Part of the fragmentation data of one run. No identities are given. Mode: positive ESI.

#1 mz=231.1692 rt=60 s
78.9202, 25%
95.0854, 31%
107.0823, 21%
132.8971, 16%
145.9915, 15%
183.0804, 30%
183.1181, 20%
187.0633, 26%
197.0164, 18%
209.0854, 18%
209.9467, 15%
216.0523, 26%
224.0917, 16%
229.1172, 29%
229.1417, 28%
229.2162, 100%

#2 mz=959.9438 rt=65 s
311.1784, 58%
474.0139, 75%
544.4164, 82%
582.1962, 72%
599.2863, 60%
636.8422, 72%
659.6035, 60%
667.8331, 75%
693.8971, 88%
704.0314, 68%
726.9814, 84%
728.4686, 81%
785.5010, 77%
797.5173, 100%
823.8101, 70%
838.5105, 67%
840.0442, 67%
916.3409, 88%

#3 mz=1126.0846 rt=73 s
136.9846, 21%
159.0954, 19%
184.1808, 24%
188.0730, 100%
189.0803, 36%
205.0937, 36%
311.8809, 24%
327.2246, 27%
393.3570, 17%
842.4163, 32%
872.0055, 30%
921.9902, 45%
940.4760, 31%
943.9644, 20%
972.9108, 26%
980.0381, 24%
1072.9146, 24%
1078.1624, 22%

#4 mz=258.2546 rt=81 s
103.0735, 75%
133.9178, 10%
135.1204, 33%
216.2015, 65%
227.1260, 62%
232.9823, 57%
238.1477, 100%
241.1487, 60%
247.2476, 60%

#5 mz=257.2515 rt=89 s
96.9203, 25%
125.1236, 39%
137.1361, 44%
143.1032, 40%
174.9852, 33%
189.1212, 43%
215.2075, 100%
216.2043, 31%
216.8310, 36%
219.2180, 35%
220.2078, 23%
229.2229, 36%
255.1236, 30%
255.2253, 26%
257.2484, 75%

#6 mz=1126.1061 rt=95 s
188.0727, 31%
205.0971, 100%
339.0595, 33%
448.8896, 34%
606.0973, 29%
642.0258, 27%
753.9236, 21%
778.8770, 29%
789.6956, 28%
913.9624, 31%
922.0025, 37%
934.4858, 23%
943.9523, 25%
966.7996, 26%
978.2696, 29%
1008.2136, 17%
1077.4774, 31%
1117.0780, 20%

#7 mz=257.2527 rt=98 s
97.0693, 88%
125.1378, 63%
127.1196, 17%
132.8374, 100%
158.1278, 68%
174.0071, 70%
177.9808, 67%
197.0191, 43%
208.2199, 62%
219.2133, 98%
221.1902, 53%
223.1006, 55%
225.1804, 62%
231.0843, 72%
233.2161, 30%
237.2243, 68%
239.2268, 72%
241.1454, 48%

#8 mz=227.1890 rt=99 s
85.9831, 7%
111.0250, 49%
118.0849, 100%
125.1304, 60%
139.1079, 58%
160.0206, 21%
171.1391, 60%
183.1075, 42%
184.1188, 70%
185.1871, 41%
191.1798, 42%
195.9550, 7%
202.0261, 38%
209.1932, 66%

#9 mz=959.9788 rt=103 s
265.1452, 100%
281.1695, 77%
464.1642, 71%
501.7551, 73%
672.1088, 66%
688.3508, 64%
693.4567, 79%
702.6378, 98%
761.9619, 64%
775.9914, 71%
780.1718, 80%
781.9017, 79%
782.1688, 82%
797.5734, 71%
820.1181, 73%
849.6123, 84%
898.3377, 80%
903.3436, 70%

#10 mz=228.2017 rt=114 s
113.9635, 49%
116.0754, 56%
118.0881, 46%
118.9331, 47%
138.9625, 38%
145.9363, 35%
167.0682, 39%
183.1113, 100%
191.1745, 46%
199.1286, 34%
201.0995, 31%
209.1465, 27%
213.1631, 41%

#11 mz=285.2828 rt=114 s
129.0885, 35%
135.1112, 36%
149.1855, 35%
174.1097, 35%
195.1102, 34%
201.7715, 37%
204.0765, 36%
205.2040, 71%
215.1493, 37%
223.1037, 40%
225.1188, 41%
225.2194, 40%
228.2071, 36%
243.2302, 100%
247.2445, 44%
257.2520, 39%
266.1507, 47%
266.2449, 40%

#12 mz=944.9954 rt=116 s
175.1117, 72%
288.9654, 100%
293.1759, 58%
377.7610, 34%
402.9558, 57%
553.8046, 77%
568.9984, 100%
627.5095, 79%
677.9780, 68%
682.0106, 45%
688.7947, 58%
836.0053, 32%
837.5944, 92%
858.2316, 38%
885.6174, 51%
931.4697, 42%
941.8135, 72%
944.9973, 85%

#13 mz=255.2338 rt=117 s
125.1262, 45%
129.0978, 44%
143.1107, 57%
149.1348, 75%
159.1359, 87%
163.1454, 45%
177.1671, 46%
180.9970, 45%
181.1631, 44%
191.1801, 51%
193.1934, 47%
195.2246, 46%
197.0168, 51%
199.0867, 48%
219.2109, 85%
235.0379, 51%
237.2173, 100%
239.1475, 78%

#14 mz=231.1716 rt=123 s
101.0569, 29%
111.1152, 23%
111.9771, 24%
113.0622, 25%
116.0698, 100%
117.0651, 24%
118.0909, 26%
134.9887, 25%
142.0150, 25%
147.9823, 22%
183.1122, 41%
184.1188, 31%
211.1511, 35%
215.0268, 29%
224.1097, 23%
229.1550, 27%
229.2139, 56%
231.1677, 71%

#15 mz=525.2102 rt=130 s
93.8801, 45%
164.9116, 45%
200.0733, 59%
259.1516, 55%
276.8677, 59%
299.0667, 52%
323.1430, 59%
329.7571, 63%
386.1589, 65%
395.2859, 57%
423.1837, 49%
474.2177, 52%
475.0241, 45%
487.2169, 59%
497.7020, 54%
502.9195, 66%
516.2133, 59%
525.2079, 100%

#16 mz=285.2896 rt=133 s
126.0115, 28%
131.1045, 22%
175.0803, 21%
180.0957, 22%
182.9380, 33%
205.0931, 19%
206.9700, 26%
225.1062, 30%
236.1344, 26%
239.1627, 25%
243.1404, 21%
243.2273, 19%
245.2428, 20%
252.9733, 18%
257.2361, 20%
268.1289, 35%
275.1221, 20%
283.1503, 100%

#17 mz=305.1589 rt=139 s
109.9141, 14%
123.0794, 33%
126.9245, 17%
137.0615, 28%
138.0652, 28%
144.0763, 13%
146.0467, 26%
206.1001, 22%
220.0757, 23%
242.1138, 32%
246.0253, 20%
263.1911, 38%
285.0674, 22%
285.2791, 19%
293.1757, 34%
300.0723, 26%
303.0723, 21%
305.1575, 100%

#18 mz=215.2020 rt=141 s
111.0459, 100%
155.9853, 59%
166.8005, 14%
173.0869, 89%
181.8679, 11%

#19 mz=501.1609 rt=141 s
129.0569, 21%
157.9928, 19%
166.0970, 19%
196.9969, 26%
274.0960, 18%
281.1361, 21%
289.0567, 16%
297.1079, 18%
305.1515, 18%
314.8651, 17%
448.2068, 21%
474.1958, 17%
475.2799, 16%
475.8702, 20%
496.2465, 28%
497.7373, 17%
499.2348, 16%
501.1575, 100%

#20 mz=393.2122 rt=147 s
140.0697, 29%
209.0538, 29%
227.1201, 40%
243.1246, 35%
245.1335, 35%
270.1039, 35%
284.1039, 36%
296.0865, 40%
303.0829, 39%
313.1053, 33%
317.0621, 28%
336.1705, 27%
354.2217, 28%
373.2332, 48%
381.1144, 28%
384.0731, 32%
391.2350, 37%
393.2095, 100%

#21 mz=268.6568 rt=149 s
110.0770, 32%
123.0441, 29%
135.0834, 33%
156.9737, 23%
203.0656, 26%
209.1976, 40%
227.1980, 36%
229.2110, 52%
230.2260, 33%
231.0662, 29%
243.0128, 26%
249.1028, 29%
250.0753, 40%
250.1477, 26%
258.1427, 32%
266.1409, 36%
267.1240, 61%
267.1535, 100%

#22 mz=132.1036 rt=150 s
113.9627, 100%
114.1016, 58%
130.0878, 37%

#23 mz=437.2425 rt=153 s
103.0514, 41%
120.0840, 75%
149.0228, 47%
193.1138, 35%
198.1104, 54%
228.0810, 51%
228.8000, 45%
241.0654, 100%
308.1385, 58%
310.1051, 53%
317.9346, 36%
320.0533, 64%
364.8564, 58%
392.1267, 55%
395.2187, 39%
434.2174, 39%
435.1875, 29%
435.2259, 38%

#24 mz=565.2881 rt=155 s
209.1373, 55%
214.9159, 57%
225.0911, 58%
237.0894, 75%
241.0684, 59%
251.1246, 52%
267.1584, 100%
282.1249, 59%
313.1935, 51%
371.2136, 52%
381.0019, 65%
464.1258, 63%
498.7460, 60%
499.1595, 63%
525.9128, 78%
529.2683, 58%
548.2544, 63%
561.7249, 52%

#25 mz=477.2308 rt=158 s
144.0884, 24%
215.1407, 18%
219.1439, 19%
220.0612, 16%
238.1049, 14%
275.1021, 17%
309.8707, 16%
312.1060, 17%
329.2044, 18%
350.0688, 19%
356.1048, 18%
451.1867, 19%
459.1952, 16%
466.2420, 16%
474.2480, 23%
474.5471, 22%
475.3192, 15%
477.2299, 100%

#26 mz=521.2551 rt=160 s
82.8996, 9%
281.1359, 9%
305.0956, 10%
306.0907, 9%
341.2176, 9%
411.3204, 10%
446.9222, 10%
456.2523, 16%
474.2518, 9%
474.9282, 11%
507.5087, 9%
512.2770, 11%
512.9620, 11%
518.6096, 14%
518.9443, 9%
519.2831, 11%
519.7458, 10%
521.2550, 100%

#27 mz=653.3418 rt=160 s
192.0282, 41%
235.1044, 38%
266.1603, 37%
324.2323, 38%
339.1206, 53%
367.1176, 37%
367.1595, 39%
380.2016, 35%
396.3229, 44%
471.2054, 54%
474.4555, 37%
531.1191, 38%
586.2510, 46%
599.0421, 38%
613.2471, 42%
620.4641, 48%
651.3227, 47%
653.3339, 100%

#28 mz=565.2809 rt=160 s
183.1477, 26%
215.1608, 24%
223.1214, 26%
228.1198, 27%
267.1665, 30%
308.1521, 23%
316.0491, 28%
323.0650, 25%
366.0354, 24%
375.0654, 26%
436.1161, 27%
472.2212, 26%
519.2695, 30%
525.7433, 34%
540.5497, 33%
557.2754, 25%
562.9981, 29%
565.2810, 100%

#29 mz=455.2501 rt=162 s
137.9483, 42%
159.0552, 39%
167.0396, 43%
219.1260, 43%
261.1255, 39%
261.1480, 40%
272.1749, 38%
287.1323, 49%
325.2186, 38%
403.6749, 46%
435.5095, 43%
446.1736, 40%
448.4551, 47%
448.7671, 40%
452.5401, 43%
453.2510, 46%
453.5202, 54%
455.2501, 100%

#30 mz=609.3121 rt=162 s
110.0707, 26%
200.0900, 21%
221.0896, 22%
281.0258, 27%
281.0992, 20%
283.1535, 48%
305.1339, 35%
310.1713, 23%
365.1394, 32%
371.1595, 27%
414.2197, 23%
437.2349, 23%
528.6452, 22%
553.9451, 29%
554.1976, 21%
563.1262, 23%
600.3483, 21%
609.3081, 100%

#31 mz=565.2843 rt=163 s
167.0631, 19%
170.0605, 15%
209.1691, 14%
242.1855, 17%
253.1475, 14%
282.1418, 14%
298.1934, 17%
319.1604, 16%
323.1460, 19%
324.1417, 16%
353.1554, 17%
501.2257, 14%
515.0206, 16%
523.3649, 14%
528.8018, 15%
554.3111, 14%
557.9063, 15%
565.2835, 100%

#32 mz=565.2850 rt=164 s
217.0806, 28%
223.1575, 28%
245.1119, 34%
246.1600, 29%
257.1021, 35%
272.0145, 28%
277.1561, 29%
315.1728, 28%
341.2219, 31%
398.2913, 32%
455.1612, 36%
477.2263, 28%
544.3101, 29%
548.5251, 30%
550.2418, 29%
563.2089, 32%
563.2993, 38%
565.2839, 100%

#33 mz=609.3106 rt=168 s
120.0818, 14%
136.0711, 12%
176.0373, 12%
199.0638, 13%
285.1280, 11%
289.1142, 11%
295.1556, 11%
307.1504, 11%
360.1950, 12%
363.1929, 13%
381.0988, 12%
383.2115, 11%
399.1492, 11%
443.1966, 17%
577.8054, 18%
603.8893, 12%
606.8176, 11%
609.3085, 100%

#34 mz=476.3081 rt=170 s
146.0636, 17%
199.0750, 16%
199.1143, 15%
203.0372, 18%
214.0850, 16%
244.1465, 18%
267.1809, 17%
320.0992, 17%
391.1259, 18%
415.2613, 16%
429.7760, 17%
434.1027, 16%
459.2814, 100%
460.2615, 19%
461.2910, 18%
474.2953, 16%
474.7505, 22%
476.3026, 21%

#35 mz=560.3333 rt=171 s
199.1509, 31%
265.1288, 22%
291.1855, 22%
307.1608, 22%
345.0113, 29%
365.1070, 23%
411.2116, 31%
430.2135, 26%
456.2610, 24%
471.6939, 24%
498.9501, 28%
543.2944, 100%
544.3223, 31%
554.7462, 24%
554.7977, 29%
557.2220, 35%
558.2581, 30%
560.3312, 62%

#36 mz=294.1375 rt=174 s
103.0796, 73%
115.0538, 58%
117.0758, 53%
137.0941, 56%
155.0992, 61%
173.0765, 76%
175.1117, 82%
181.0824, 71%
193.1303, 58%
194.1689, 56%
219.2028, 70%
239.1316, 68%
245.1117, 58%
247.0505, 70%
248.0965, 80%
261.1499, 74%
273.1084, 100%
279.1274, 56%

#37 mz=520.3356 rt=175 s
104.0417, 17%
129.1451, 16%
133.0823, 15%
178.1112, 16%
212.0921, 18%
219.0923, 15%
266.1411, 15%
267.1714, 15%
307.1210, 16%
360.7923, 17%
386.2059, 16%
403.9473, 15%
415.2497, 17%
491.8759, 22%
500.2094, 17%
503.3019, 67%
504.3072, 36%
520.3312, 100%

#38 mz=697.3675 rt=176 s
105.8564, 20%
129.0976, 16%
145.1031, 17%
164.9499, 23%
281.1663, 17%
382.2422, 16%
435.2276, 21%
442.0888, 23%
460.7104, 17%
478.4442, 19%
495.5908, 19%
549.2568, 26%
565.2825, 17%
600.1880, 19%
638.3148, 26%
652.2991, 17%
685.7374, 16%
697.3728, 100%

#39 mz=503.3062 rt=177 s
135.0788, 50%
177.1124, 100%
191.1357, 67%
209.1487, 52%
219.0613, 50%
283.1411, 50%
297.1387, 64%
308.1488, 52%
353.1063, 55%
381.1260, 61%
457.2734, 49%
466.4094, 49%
474.7983, 47%
489.1515, 63%
495.8563, 78%
500.1777, 47%
501.2733, 51%
501.7727, 56%

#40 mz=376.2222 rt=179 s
113.8657, 44%
130.1104, 53%
138.0559, 55%
148.1033, 48%
167.1195, 41%
167.8664, 45%
169.0392, 43%
188.0773, 47%
197.1142, 44%
214.1404, 41%
218.1491, 40%
245.1340, 100%
262.1526, 50%
263.1343, 48%
299.1630, 42%
311.1327, 42%
321.7073, 52%
374.6572, 41%

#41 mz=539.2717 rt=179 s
120.0818, 65%
151.0764, 60%
181.0559, 63%
211.1482, 47%
224.0590, 49%
243.1215, 47%
246.1941, 47%
273.0821, 49%
277.1458, 67%
283.1252, 48%
283.1542, 69%
302.0962, 57%
332.1612, 64%
342.1118, 47%
480.4704, 100%
499.5061, 58%
532.2439, 48%
535.2510, 49%

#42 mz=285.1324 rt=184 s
107.0494, 10%
113.0939, 12%
137.1267, 15%
139.0093, 11%
141.0678, 12%
145.1007, 16%
165.0853, 12%
182.1660, 10%
201.0767, 16%
202.1930, 12%
216.0669, 12%
243.1463, 18%
257.2422, 12%
265.1397, 15%
269.1790, 12%
272.2736, 16%
283.1557, 12%
285.1312, 100%

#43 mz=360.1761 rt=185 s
119.0893, 7%
187.0088, 9%
188.1018, 7%
195.1436, 7%
199.1818, 18%
211.1337, 10%
227.1760, 13%
246.0660, 8%
305.0750, 7%
305.1549, 7%
310.2101, 9%
329.1861, 8%
343.1064, 8%
357.1570, 13%
357.6725, 8%
357.7214, 8%
358.2682, 7%
360.1734, 100%

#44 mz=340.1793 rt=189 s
124.0796, 6%
129.9788, 6%
133.0912, 5%
161.0521, 6%
181.0475, 7%
189.1215, 6%
196.0149, 6%
197.1087, 6%
199.1201, 6%
223.1336, 5%
240.0899, 5%
285.0576, 5%
305.1552, 5%
311.2628, 7%
337.6612, 5%
338.1666, 11%
338.6692, 7%
340.1779, 100%

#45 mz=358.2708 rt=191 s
99.0473, 19%
99.1194, 17%
132.1004, 17%
133.0945, 22%
137.0988, 19%
188.1018, 19%
197.1037, 19%
199.0020, 17%
199.1807, 100%
200.1838, 33%
227.1722, 57%
242.1387, 20%
245.1847, 25%
261.1224, 18%
263.1581, 20%
287.1317, 17%
309.1593, 17%
358.2701, 27%

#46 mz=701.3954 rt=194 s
187.1505, 5%
241.0839, 6%
273.1118, 5%
480.2526, 5%
618.5230, 5%
674.9138, 6%
678.8958, 5%
694.9042, 6%
697.8770, 5%
697.9249, 6%
698.1188, 6%
698.3066, 5%
698.3701, 5%
698.5062, 7%
699.0815, 5%
699.2973, 6%
699.3760, 7%
701.3930, 100%

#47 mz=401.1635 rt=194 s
150.1693, 37%
173.0694, 33%
186.0901, 35%
195.1048, 43%
211.0977, 100%
217.0829, 36%
219.1211, 36%
291.1111, 36%
305.0856, 38%
312.1096, 36%
319.0962, 34%
324.0356, 36%
367.2553, 34%
383.1559, 54%
393.2112, 60%
393.7072, 55%
398.8693, 42%
399.1999, 44%

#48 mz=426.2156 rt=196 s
111.0795, 10%
121.0991, 12%
166.0945, 12%
199.0863, 10%
216.0845, 13%
252.1285, 10%
263.1396, 10%
265.1613, 11%
285.1583, 11%
351.1344, 11%
357.8306, 10%
395.2303, 11%
401.7061, 11%
415.2373, 14%
415.7201, 11%
423.7077, 11%
424.2122, 20%
426.2156, 100%

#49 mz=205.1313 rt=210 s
105.9546, 28%
111.1151, 21%
132.0724, 20%
147.0394, 33%
149.0251, 24%
173.1026, 28%
178.1211, 34%
180.0126, 26%
189.0830, 46%
196.2126, 6%
203.1081, 26%
205.1313, 100%

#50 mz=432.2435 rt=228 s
131.0495, 54%
139.1104, 57%
151.1148, 52%
156.9265, 61%
158.9675, 61%
173.1159, 50%
193.8780, 51%
217.1890, 60%
223.1009, 56%
235.0956, 50%
245.1399, 54%
293.2124, 100%
294.2197, 50%
311.2184, 57%
371.1523, 61%
413.1232, 54%
430.2292, 63%
430.2800, 61%

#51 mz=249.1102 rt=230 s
95.0835, 29%
120.0818, 21%
127.0704, 19%
136.0545, 31%
160.0584, 26%
188.0037, 21%
188.1511, 26%
189.0914, 27%
202.9409, 38%
204.0937, 37%
208.0565, 31%
215.0560, 23%
227.0931, 51%
233.1434, 25%
233.2255, 21%
247.1097, 35%
247.2383, 19%
249.1084, 100%

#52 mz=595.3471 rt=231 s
245.1429, 66%
299.1046, 72%
309.0755, 69%
336.0867, 55%
398.1401, 61%
409.0675, 61%
411.1312, 66%
466.7578, 58%
481.2736, 55%
501.2337, 59%
526.2871, 88%
551.3671, 55%
581.1786, 63%
582.2971, 100%
591.3660, 65%
592.0051, 69%
592.6638, 66%
593.3267, 62%

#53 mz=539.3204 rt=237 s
105.0755, 52%
180.0770, 48%
202.0826, 43%
232.1416, 55%
253.1028, 45%
258.1178, 58%
294.0386, 55%
300.1196, 58%
364.1987, 51%
372.1074, 46%
376.2228, 44%
382.9505, 49%
456.3291, 49%
479.2888, 52%
489.4773, 48%
513.6522, 45%
536.3210, 72%
537.3260, 100%

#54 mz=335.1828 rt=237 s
119.0523, 24%
125.1125, 30%
130.9927, 19%
151.0729, 22%
209.1112, 29%
231.0541, 19%
237.1259, 23%
238.1292, 23%
243.1462, 18%
245.0367, 16%
253.1850, 27%
277.1390, 21%
306.1848, 16%
307.1956, 19%
319.1883, 16%
330.3860, 28%
333.1810, 17%
335.1824, 100%

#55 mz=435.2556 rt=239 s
109.0978, 42%
213.1077, 47%
225.0969, 38%
277.0961, 39%
281.1428, 39%
293.2099, 39%
305.1241, 47%
313.2250, 38%
333.2103, 44%
344.1100, 39%
357.1796, 52%
363.2233, 41%
387.1802, 44%
397.0446, 44%
399.2368, 46%
416.2376, 39%
417.2626, 44%
433.2412, 100%

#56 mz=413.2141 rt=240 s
123.0795, 27%
125.0992, 27%
137.0907, 33%
156.9737, 35%
169.1194, 43%
169.2023, 31%
181.1574, 25%
207.2132, 25%
213.0758, 31%
227.1590, 31%
300.1069, 27%
346.0880, 29%
351.1195, 32%
363.1815, 35%
379.1935, 26%
395.2620, 26%
410.2517, 41%
413.2129, 100%

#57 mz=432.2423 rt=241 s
180.1061, 17%
219.0083, 16%
224.0828, 16%
235.1076, 17%
240.1062, 41%
252.1190, 17%
272.2210, 19%
304.1510, 17%
309.2188, 17%
311.2204, 18%
370.2093, 17%
371.7043, 19%
379.2787, 18%
384.1861, 17%
387.1684, 16%
414.2294, 38%
418.1380, 16%
432.2434, 100%

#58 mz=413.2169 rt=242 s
112.9986, 26%
146.1116, 26%
151.0729, 21%
159.1129, 20%
164.0818, 24%
166.1302, 20%
177.0924, 24%
211.1393, 20%
257.1207, 30%
274.8674, 21%
279.1505, 28%
335.2622, 21%
341.1551, 20%
368.2892, 20%
389.6589, 20%
396.1961, 26%
396.2674, 21%
413.2147, 100%

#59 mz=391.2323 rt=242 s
101.1028, 36%
156.0896, 27%
203.1309, 32%
207.1297, 32%
213.1158, 31%
217.1359, 29%
230.1201, 33%
241.0929, 29%
246.1377, 27%
277.2152, 27%
297.0768, 37%
305.0748, 33%
371.1786, 29%
373.2219, 100%
373.2790, 31%
375.2350, 37%
376.2342, 28%
389.2366, 31%

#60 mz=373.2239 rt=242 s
103.0533, 75%
111.0794, 93%
139.0749, 71%
150.0643, 75%
171.0869, 86%
171.1103, 64%
189.1103, 64%
191.1026, 64%
213.1192, 69%
235.1471, 71%
245.0304, 100%
271.0564, 85%
277.2086, 75%
301.7121, 68%
302.1202, 71%
326.6594, 71%
332.1391, 69%
339.1179, 80%

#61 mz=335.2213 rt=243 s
113.0366, 40%
138.0674, 66%
157.0234, 55%
169.0985, 34%
175.1459, 66%
217.1534, 45%
218.1635, 34%
225.1086, 39%
239.7873, 45%
277.1732, 42%
313.2070, 38%
317.1715, 35%
319.1169, 43%
333.1118, 47%
333.1586, 44%
333.1881, 44%
333.2171, 73%
335.2204, 100%

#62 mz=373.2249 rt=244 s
111.1129, 49%
179.0444, 41%
215.0615, 53%
216.1691, 45%
218.1488, 49%
226.2178, 54%
239.1005, 38%
246.1469, 51%
277.0991, 47%
308.1904, 38%
311.2306, 42%
318.2074, 44%
328.1164, 52%
335.1819, 38%
354.1988, 42%
371.1324, 41%
371.1768, 55%
373.2233, 100%

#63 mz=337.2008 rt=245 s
128.0594, 20%
130.0309, 16%
133.1519, 16%
145.0599, 21%
177.0846, 29%
211.1308, 20%
247.1256, 17%
251.0930, 19%
251.1561, 16%
269.0418, 18%
279.2139, 20%
304.1684, 18%
309.1068, 20%
315.1441, 18%
323.7668, 20%
335.1911, 28%
335.2233, 82%
337.2015, 100%

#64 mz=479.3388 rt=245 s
149.1004, 38%
212.1065, 24%
226.8711, 24%
249.1429, 44%
251.1611, 100%
261.1156, 24%
288.2451, 36%
299.0493, 25%
332.2155, 29%
357.1420, 24%
361.2195, 25%
364.7041, 36%
377.1963, 26%
377.2427, 27%
401.1199, 34%
415.1906, 25%
463.2726, 27%
477.2843, 43%

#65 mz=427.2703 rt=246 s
95.0874, 59%
207.1389, 54%
225.1299, 48%
235.1688, 60%
243.1589, 52%
297.2316, 57%
317.2147, 50%
325.1365, 58%
325.2119, 44%
369.1240, 48%
373.2296, 44%
382.0399, 53%
396.2288, 49%
401.1242, 59%
425.1226, 48%
425.2098, 82%
425.2813, 46%
427.2672, 100%

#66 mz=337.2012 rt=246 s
99.1076, 18%
120.0470, 25%
121.0587, 16%
165.0190, 16%
195.0270, 23%
197.0557, 16%
206.1032, 24%
265.1064, 22%
274.0567, 17%
276.1430, 17%
276.7088, 27%
277.1788, 20%
277.2156, 18%
302.1794, 20%
329.2062, 17%
335.1825, 48%
335.2159, 25%
337.1983, 100%

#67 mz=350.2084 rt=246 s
125.1127, 54%
192.8678, 60%
205.1329, 60%
218.1845, 42%
229.1192, 45%
233.1222, 68%
236.0700, 63%
249.1506, 48%
257.1530, 49%
265.1518, 100%
267.1064, 60%
289.0975, 55%
291.1383, 46%
298.0660, 72%
302.2002, 45%
303.1074, 51%
340.1491, 80%
348.6998, 48%

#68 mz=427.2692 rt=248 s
145.0623, 84%
152.0776, 81%
164.1864, 64%
188.0882, 69%
197.1282, 98%
204.1820, 83%
205.0440, 67%
210.9544, 81%
254.1012, 69%
261.1095, 69%
271.1516, 88%
314.1556, 81%
377.1035, 71%
393.2188, 72%
407.2057, 74%
413.2159, 71%
420.7382, 97%
421.2368, 100%

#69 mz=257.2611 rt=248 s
102.0878, 66%
109.0998, 100%
125.0992, 77%
126.1007, 65%
171.1755, 77%
181.1546, 66%
191.0587, 73%
195.0685, 71%
203.2046, 84%
206.1257, 89%
212.1268, 65%
212.1992, 73%
215.1960, 71%
219.1408, 65%
219.2151, 74%
220.1732, 66%
229.2184, 76%
247.0661, 87%

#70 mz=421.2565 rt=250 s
125.0546, 38%
181.0849, 40%
218.2783, 43%
227.1229, 59%
284.1674, 52%
312.2182, 36%
338.0851, 37%
375.2466, 38%
383.2064, 44%
386.3893, 47%
402.2279, 44%
402.2535, 42%
403.2511, 38%
405.2319, 42%
405.2840, 36%
419.2401, 100%
419.2781, 38%
421.2556, 74%

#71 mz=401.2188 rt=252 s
99.0759, 32%
121.8616, 42%
179.0714, 28%
213.1110, 44%
227.1232, 31%
229.0831, 28%
231.1482, 34%
268.1450, 31%
295.1935, 31%
303.0762, 35%
324.8566, 35%
333.2359, 28%
339.1660, 42%
353.2076, 36%
385.2483, 31%
399.0979, 32%
399.2887, 35%
401.2191, 100%

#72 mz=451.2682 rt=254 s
127.0772, 24%
128.0235, 22%
141.0537, 26%
183.0995, 23%
198.7861, 22%
211.1425, 27%
215.1553, 22%
239.0979, 25%
297.1253, 22%
335.1812, 28%
338.1405, 22%
385.1272, 23%
414.2243, 28%
414.8403, 28%
433.2002, 41%
433.2557, 38%
449.2369, 30%
451.2663, 100%

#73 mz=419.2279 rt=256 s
97.1086, 32%
125.0970, 29%
181.0476, 38%
193.0957, 28%
213.1138, 41%
227.1290, 30%
228.1277, 31%
231.1404, 34%
252.1127, 35%
321.0793, 25%
371.1252, 27%
383.2112, 42%
383.2440, 25%
386.4443, 25%
387.2371, 39%
387.2664, 28%
401.2200, 100%
417.2276, 25%

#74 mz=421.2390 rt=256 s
97.1008, 45%
126.1008, 79%
167.0691, 41%
190.0641, 36%
211.0412, 36%
213.1156, 77%
220.0345, 51%
233.1184, 36%
239.1193, 37%
245.1376, 100%
249.1289, 38%
319.1031, 35%
346.0843, 39%
361.1628, 40%
388.2426, 57%
401.2163, 52%
402.2233, 48%
419.2444, 70%

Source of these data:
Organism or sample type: Homo sapiens
Mass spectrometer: maXis
Preparation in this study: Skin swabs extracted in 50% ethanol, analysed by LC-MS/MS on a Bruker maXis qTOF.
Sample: time: day 5; material: facial skin swab
Data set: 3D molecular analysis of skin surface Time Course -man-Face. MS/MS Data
